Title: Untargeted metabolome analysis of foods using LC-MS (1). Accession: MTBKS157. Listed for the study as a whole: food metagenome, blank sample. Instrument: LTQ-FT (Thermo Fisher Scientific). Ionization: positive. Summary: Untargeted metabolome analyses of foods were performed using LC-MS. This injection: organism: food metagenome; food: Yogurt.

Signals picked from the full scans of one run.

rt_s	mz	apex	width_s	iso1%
1952	510.530	6.3e6	30	1
1952	510.280	5.8e6	29	62
1952	680.037	2.6e6	32	115
1952	511.032	1.4e6	23	-
1952	530.235	4.9e5	10	10
1993	515.944	4.3e5	16	-
2001	378.705	2.3e6	10	28
2004	514.940	7.8e6	23	81
2004	771.907	3.5e6	12	80
2004	510.280	1.1e6	7	6
2010	510.531	1.4e6	28	-
2010	510.280	1.3e6	20	5
2013	498.795	1.1e6	10	43
2019	734.320	5.2e5	10	24
2026	677.334	1.7e6	11	23
2031	656.608	4.6e5	10	5
2039	390.753	4.0e5	13	36
2039	780.499	4.0e5	13	36
2040	528.760	4.6e5	11	44
2045	1118.526	4.7e5	11	52
2045	559.765	3.5e5	11	49
2046	516.248	4.2e5	12	-
2051	1031.492	1.6e6	10	44
2051	498.298	5.5e5	7	-
2057	984.452	1.0e6	18	51
2057	985.006	7.0e5	13	20
2057	689.712	3.7e5	20	68
2059	984.497	2.7e7	17	42
2059	492.753	1.3e7	28	42
2060	528.760	7.4e5	11	49
2065	1033.565	5.4e5	18	98
2066	689.378	3.4e5	20	26
2069	541.813	2.5e7	13	46
2069	1082.622	3.4e6	12	52
2069	498.298	2.6e6	13	43
2069	995.592	5.6e5	10	55
2071	867.531	2.5e6	12	37
2072	434.268	3.5e6	13	34
2076	453.251	3.5e5	6	39
2079	505.803	1.9e6	10	45
2079	424.693	4.5e5	10	35
2081	633.345	2.0e6	12	22
2081	441.774	1.2e6	10	35
2088	566.770	4.2e5	11	51
2090	905.491	5.8e6	11	41
2090	453.250	1.3e6	11	35
2090	943.453	3.4e5	14	36
2091	394.711	6.6e5	11	-
2093	622.689	5.0e5	10	84
2093	548.814	3.3e5	18	59
2095	549.064	3.8e5	17	-
2096	706.638	5.1e5	10	6
2096	706.889	3.8e5	10	-
2098	824.344	2.5e6	12	33
2102	720.377	1.4e7	12	32
2102	703.371	9.1e5	19	135
2103	703.621	1.5e6	17	6
2103	704.123	5.4e5	19	-
2103	888.483	4.5e5	15	153
2108	666.861	2.8e6	20	3
2108	666.611	1.8e6	20	116
2108	667.364	9.6e5	19	-
2108	820.932	5.0e5	14	-
2108	821.182	4.5e5	17	-
2108	667.615	3.3e5	19	-
2110	603.582	1.3e6	24	4
2110	603.332	9.5e5	26	94
2110	604.084	3.6e5	22	-
2118	673.326	4.7e5	11	72
2120	598.838	4.6e5	9	-
2120	598.587	3.9e5	9	87
2122	652.609	1.8e6	9	4
2122	652.359	1.2e6	9	117
2122	780.649	1.2e6	23	51
2122	780.400	6.2e5	25	49
2124	780.900	1.1e6	25	4
2124	653.111	5.6e5	9	-
2125	515.774	2.1e6	12	50
2125	730.776	1.7e6	11	1
2125	730.978	9.9e5	11	-
2125	609.316	6.5e5	11	-
2127	730.576	2.2e6	11	2
2127	730.376	1.9e6	11	10
2127	608.982	1.3e6	12	-
2127	608.815	1.2e6	11	84
2127	730.177	8.7e5	11	47
2127	608.649	5.9e5	11	20
2127	912.971	4.0e5	11	9
2136	726.895	8.7e5	11	66
2138	581.824	1.4e6	19	3
2138	581.574	1.1e6	19	88
2138	821.432	6.8e5	17	9
2138	582.326	3.7e5	17	-
2138	821.934	3.3e5	19	-
2139	699.372	6.5e6	19	123
2139	853.944	1.2e6	14	3
2139	853.693	1.1e6	14	58
2139	853.443	6.2e5	14	58
2139	821.182	3.4e5	19	52
2141	699.622	9.8e6	19	46
